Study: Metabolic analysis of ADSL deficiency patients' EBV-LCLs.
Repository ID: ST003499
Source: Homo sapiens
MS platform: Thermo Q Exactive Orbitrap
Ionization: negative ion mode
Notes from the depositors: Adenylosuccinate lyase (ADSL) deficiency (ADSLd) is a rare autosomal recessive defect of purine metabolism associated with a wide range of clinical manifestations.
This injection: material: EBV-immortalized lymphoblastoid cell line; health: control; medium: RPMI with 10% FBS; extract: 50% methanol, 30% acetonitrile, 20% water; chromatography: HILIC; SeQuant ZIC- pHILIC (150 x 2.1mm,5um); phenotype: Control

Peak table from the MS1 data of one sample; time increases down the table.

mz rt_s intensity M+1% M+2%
228.932 655 8.9e4 - -
259.082 655 7.8e4 - -
252.884 655 7.8e4 68 -
120.046 655 6.1e4 - -
183.066 655 5.9e4 - -
297.135 655 5.7e4 - -
271.083 655 5.7e4 - -
109.041 655 5.7e4 - -
219.087 655 5.6e4 - -
556.165 656 3.0e5 - -
164.035 656 2.3e5 - -
80.917 656 1.8e5 - -
184.968 656 1.6e5 - -
235.954 656 1.6e5 - -
189.077 656 1.2e5 - -
219.164 656 1.1e5 - -
239.129 656 1.1e5 - -
487.179 656 9.4e4 - -
579.242 656 9.2e4 - -
307.115 656 8.5e4 - -
254.882 656 8.3e4 - -
323.048 656 7.2e4 - -
167.035 656 6.8e4 - -
253.145 656 6.6e4 - -
411.090 656 6.5e4 - -
197.082 656 6.0e4 - -
115.004 658 6.5e5 - -
423.034 658 2.4e5 - -
421.036 658 2.3e5 - -
194.005 658 2.3e5 - -
301.065 658 1.9e5 - -
259.977 658 9.8e4 - -
199.061 658 9.5e4 - -
231.087 658 8.3e4 - -
227.129 658 6.3e4 - -
247.083 658 6.0e4 - -
140.978 658 5.8e4 - -
73.030 659 5.5e5 - -
116.929 659 5.4e5 - -
143.916 659 2.1e5 - -
195.906 659 1.9e5 - -
305.996 659 1.4e5 - -
203.056 659 1.2e5 - -
329.125 659 1.1e5 - -
245.103 659 9.9e4 - -
181.014 659 6.8e4 - -
123.045 659 6.7e4 - -
483.078 659 6.0e4 - -
225.077 659 6.0e4 - -
670.176 659 5.9e4 - -
202.072 659 5.8e4 - -
208.098 659 5.5e4 - -
125.061 659 5.5e4 - -
173.045 660 2.9e5 - -
191.056 660 2.0e5 - -
94.993 660 1.1e5 - -
203.834 660 1.1e5 - -
518.111 660 8.2e4 - -
331.014 660 6.3e4 - -
109.030 660 6.2e4 - -
114.020 661 7.5e5 - -
78.959 661 3.8e5 - -
496.129 661 3.2e5 10 -
281.249 661 2.3e5 - -
189.040 661 1.9e5 - -
651.149 661 1.6e5 - -
309.032 661 1.4e5 - -
178.815 661 1.1e5 - -
216.013 661 1.1e5 - -
673.131 661 7.9e4 - -
205.072 661 7.8e4 - -
153.056 661 6.1e4 - -
191.020 663 7.0e5 - -
121.041 663 6.6e5 - -
133.027 663 2.6e5 - -
187.988 663 1.7e5 - -
205.160 663 9.7e4 - -
233.067 663 7.0e4 - -
265.068 663 6.2e4 - -
132.868 663 6.1e4 - -
130.051 664 6.9e5 5 50
516.158 664 3.6e5 37 -
95.962 664 2.8e5 - -
160.061 664 1.9e5 - -
131.083 664 1.5e5 - -
175.038 664 8.8e4 - -
172.025 664 7.9e4 - -
477.155 664 7.5e4 - -
359.061 664 6.5e4 - -
115.040 665 6.4e5 - -
315.097 665 6.3e5 - -
132.013 665 2.7e5 - -
382.551 665 1.8e5 - -
132.040 665 1.2e5 - -
213.017 665 9.3e4 - -
489.145 665 9.2e4 - -
337.094 665 7.3e4 - -
187.025 665 6.9e4 - -
520.145 665 6.6e4 - -
231.051 665 6.0e4 - -
283.155 665 5.9e4 - -
272.055 665 5.5e4 - -
71.014 666 3.2e5 - -
132.015 666 3.1e5 - -
657.214 666 2.8e5 22 -
337.079 666 2.6e5 - -
132.043 666 1.4e5 - -
136.962 666 1.3e5 - -
156.030 666 7.9e4 - -
229.060 666 7.8e4 - -
72.009 666 7.4e4 - -
81.035 666 5.6e4 - -
175.061 668 4.8e5 - -
280.036 668 4.0e5 - -
476.152 668 3.4e5 - -
180.952 668 3.2e5 - -
125.900 668 3.0e5 - -
427.126 668 2.7e5 - -
138.980 668 1.6e5 - -
365.125 668 1.5e5 - -
174.947 668 1.3e5 - -
243.099 668 1.0e5 - -
207.103 668 9.2e4 - -
98.974 668 9.2e4 - -
221.150 668 7.9e4 - -
102.020 668 7.8e4 - -
96.966 668 7.7e4 - -
122.044 668 6.0e4 - -
161.066 668 5.4e4 - -
168.043 669 7.1e5 - -
225.065 669 4.6e5 - -
95.962 669 3.8e5 - -
226.049 669 2.7e5 - -
546.158 669 2.5e5 - -
200.069 669 2.2e5 - -
266.041 669 1.8e5 - -
118.952 669 1.8e5 - -
707.242 669 1.5e5 - -
214.833 669 1.1e5 - -
242.080 669 1.1e5 - -
199.098 669 8.6e4 - -
149.061 669 6.9e4 - -
218.035 669 6.7e4 - -
166.027 669 6.6e4 - -
196.867 670 1.4e5 - -
161.038 670 1.3e5 - -
322.037 670 1.2e5 - -
328.042 670 9.9e4 - -
173.009 670 9.7e4 - -
449.108 670 8.9e4 - -
402.126 670 8.0e4 - -
155.983 670 7.5e4 - -
464.154 670 7.5e4 - -
608.158 670 7.0e4 - -
245.056 670 5.5e4 - -
111.045 671 8.1e4 - -
171.031 671 6.4e4 - -
207.087 671 6.2e4 - -
496.145 671 5.9e4 - -
219.051 671 5.5e4 - -
131.035 673 4.1e5 - -
488.163 673 3.6e5 27 -
281.088 673 2.7e5 - -
866.293 673 1.4e5 39 -
446.116 673 1.3e5 - -
199.134 673 1.0e5 - -
552.198 673 8.0e4 - -
343.091 673 7.4e4 - -
97.030 674 7.7e5 7 -
384.115 674 5.7e5 16 -
487.179 674 3.7e5 23 -
473.163 674 1.9e5 - -
133.051 674 1.1e5 - -
304.061 674 1.1e5 - -
888.275 674 8.3e4 - -
90.028 674 8.2e4 - -
264.081 674 6.7e4 - -
159.103 674 6.6e4 - -
161.054 674 5.9e4 - -
87.009 675 4.4e5 - -
71.014 675 3.9e5 - -
83.014 675 3.7e5 - -
125.900 675 3.1e5 - -
446.153 675 2.2e5 - -
219.185 675 1.1e5 - -
341.131 675 1.1e5 - -
496.179 675 9.4e4 - -
185.118 675 8.5e4 - -
184.038 675 7.5e4 - -
262.070 675 7.3e4 - -
367.105 675 5.7e4 - -
125.024 676 3.5e5 - -
406.110 676 1.8e5 - -
190.018 676 1.3e5 - -
265.031 676 8.9e4 - -
137.024 676 8.7e4 - -
261.062 676 7.4e4 - -
152.072 676 7.1e4 - -
98.025 678 6.4e5 - -
263.077 678 4.7e5 - -
511.215 678 4.0e5 22 -
323.099 678 3.6e5 - -
285.060 678 3.1e5 - -
579.242 678 2.7e5 - -
277.057 678 2.1e5 - -
95.014 678 1.6e5 - -
303.070 678 1.1e5 - -
578.195 678 9.2e4 - -
259.014 678 8.3e4 - -
128.072 678 6.3e4 - -
705.209 679 4.3e5 28 -
119.035 679 4.2e5 - -
236.078 679 2.2e5 - -
149.045 679 1.5e5 - -
401.131 679 1.1e5 - -
439.087 679 9.6e4 - -
153.092 679 6.8e4 - -
155.035 679 5.9e4 - -
409.097 679 5.8e4 - -
115.040 680 7.2e5 9 -
377.086 680 5.5e5 18 34
319.126 680 4.7e5 14 -
363.091 680 3.2e5 13 -
112.041 680 3.0e5 - -
75.009 680 2.7e5 - -
111.009 680 1.3e5 - -
94.030 680 1.1e5 - -
175.025 680 1.1e5 - -
727.190 680 8.6e4 - -
460.168 680 7.1e4 - -
319.035 680 7.1e4 - -
459.045 680 6.5e4 - -
254.948 680 6.5e4 - -
108.022 680 6.1e4 - -
642.166 680 5.6e4 - -
98.025 681 6.6e5 - -
85.030 681 4.3e5 - -
125.900 681 2.8e5 - -
334.126 681 2.6e5 - -
325.052 681 1.1e5 - -
94.993 681 1.0e5 - -
580.245 681 9.3e4 - -
240.144 681 9.2e4 - -
508.132 681 8.0e4 - -
108.046 681 5.4e4 - -
144.067 683 9.0e4 - -
120.067 683 8.4e4 - -
219.209 683 7.6e4 - -
219.143 683 5.7e4 - -
385.073 683 5.6e4 - -
421.036 684 4.2e5 16 101
229.083 684 1.1e5 - -
123.057 684 7.2e4 - -
171.006 685 6.5e5 - -
76.970 685 3.9e5 - -
123.009 685 7.5e4 - -
283.041 685 7.0e4 - -
166.040 685 5.5e4 - -
73.030 686 6.8e5 - -
469.056 686 1.4e5 - -
459.136 686 1.4e5 - -
197.082 686 6.3e4 - -
92.026 686 5.9e4 - -
274.105 688 6.3e5 11 -
94.984 688 8.2e4 - -
164.083 688 6.5e4 - -
105.936 689 5.3e5 - -
232.925 689 5.0e5 - -
76.970 689 4.1e5 - -
124.040 689 1.4e5 - -
253.050 689 8.6e4 - -
489.147 689 6.7e4 - -
155.947 689 6.3e4 - -
96.977 690 4.3e5 - -
140.919 690 1.1e5 - -
142.917 690 1.1e5 - -
132.868 690 7.8e4 - -
174.962 690 7.1e4 - -
310.902 690 6.0e4 - -
122.994 690 5.6e4 - -
487.101 691 3.4e5 17 -
103.004 691 3.1e5 - -
125.900 691 2.2e5 - -
118.051 691 1.4e5 - -
334.897 691 9.8e4 - -
262.908 691 7.4e4 - -
114.902 691 6.4e4 - -
313.931 691 6.3e4 - -
222.765 691 6.3e4 - -
146.966 691 5.9e4 - -
328.880 691 5.8e4 - -
259.023 693 1.2e5 - -
206.047 693 7.4e4 - -
140.986 693 6.9e4 - -
193.035 694 5.5e5 6 -
558.065 694 1.6e5 - -
203.067 694 1.1e5 - -
258.039 694 8.2e4 - -
185.046 694 7.6e4 - -
345.011 694 7.0e4 - -
207.087 694 5.8e4 - -
109.041 694 5.7e4 - -
180.813 694 5.5e4 - -
271.119 694 5.4e4 - -
134.961 695 1.1e5 - -
171.041 695 9.2e4 - -
154.062 695 8.8e4 - -
220.083 695 8.5e4 - -
179.071 695 7.3e4 - -
141.056 695 6.9e4 - -
429.059 696 4.8e5 12 -
221.012 696 1.6e5 - -
193.072 696 1.5e5 - -
159.030 696 1.2e5 - -
94.993 696 1.0e5 - -
239.017 696 8.6e4 - -
179.034 696 8.4e4 - -
169.066 696 7.9e4 - -
183.077 696 7.5e4 - -
239.035 696 6.2e4 - -
346.996 696 5.5e4 - -
332.084 696 5.5e4 - -
258.982 698 5.0e5 - -
349.162 698 2.9e5 - -
241.031 698 2.4e5 - -
177.040 698 1.6e5 - -
260.089 698 1.3e5 - -
229.012 698 1.2e5 - -
269.088 698 1.2e5 - -
170.102 698 1.0e5 - -
285.021 698 1.0e5 - -
71.014 698 9.8e4 - -
307.003 698 9.6e4 - -
124.007 698 6.2e4 - -
317.000 698 6.0e4 - -
123.045 698 5.7e4 - -
168.991 699 5.3e5 - -
260.980 699 5.1e5 - -
201.038 699 4.4e5 - -
85.030 699 4.1e5 - -
263.039 699 2.7e5 - -
278.981 699 1.6e5 - -
245.028 699 1.4e5 - -
239.023 699 1.3e5 - -
235.014 699 1.2e5 - -
219.049 699 1.2e5 - -
158.082 699 9.2e4 - -
325.126 699 8.3e4 - -
139.040 699 7.3e4 - -
223.046 699 6.1e4 - -
269.103 699 5.7e4 - -
114.056 700 7.9e5 - -
242.052 700 6.5e5 - -
417.189 700 4.0e5 23 -
392.566 700 4.0e5 - -
225.062 700 3.4e5 - -
99.009 700 3.1e5 - -
222.062 700 2.5e5 - -
125.900 700 2.4e5 - -
188.093 700 1.6e5 - -
141.019 700 1.6e5 - -
166.996 700 8.3e4 - -
187.098 700 8.0e4 - -
206.067 700 6.7e4 - -
209.067 700 6.6e4 - -
154.051 700 5.8e4 - -
137.001 700 5.4e4 - -
136.991 701 2.8e5 - -
199.007 701 1.6e5 - -
239.077 701 9.9e4 - -
712.040 701 8.6e4 - -
207.051 701 7.5e4 - -
84.991 701 6.7e4 - -
257.034 701 6.6e4 - -
329.125 701 6.0e4 - -
85.013 701 5.8e4 - -
139.007 701 5.6e4 - -
232.010 703 1.6e5 - -
192.018 703 9.6e4 - -
179.083 703 6.8e4 - -
244.119 703 6.6e4 - -
636.042 703 6.1e4 - -
262.145 703 5.9e4 - -
201.113 703 5.4e4 - -
650.040 704 4.3e5 24 -
125.900 704 2.2e5 - -
639.048 704 1.9e5 65 -
628.559 704 1.7e5 - -
293.176 704 1.4e5 - -
672.022 704 1.4e5 - -
494.048 704 9.9e4 - -
644.024 704 9.4e4 - -
125.097 704 9.1e4 - -
271.119 704 5.6e4 - -
202.072 705 2.1e5 - -
78.959 705 1.7e5 - -
411.090 705 1.1e5 - -
273.038 705 9.0e4 - -
661.030 705 6.9e4 - -
321.507 705 6.9e4 - -
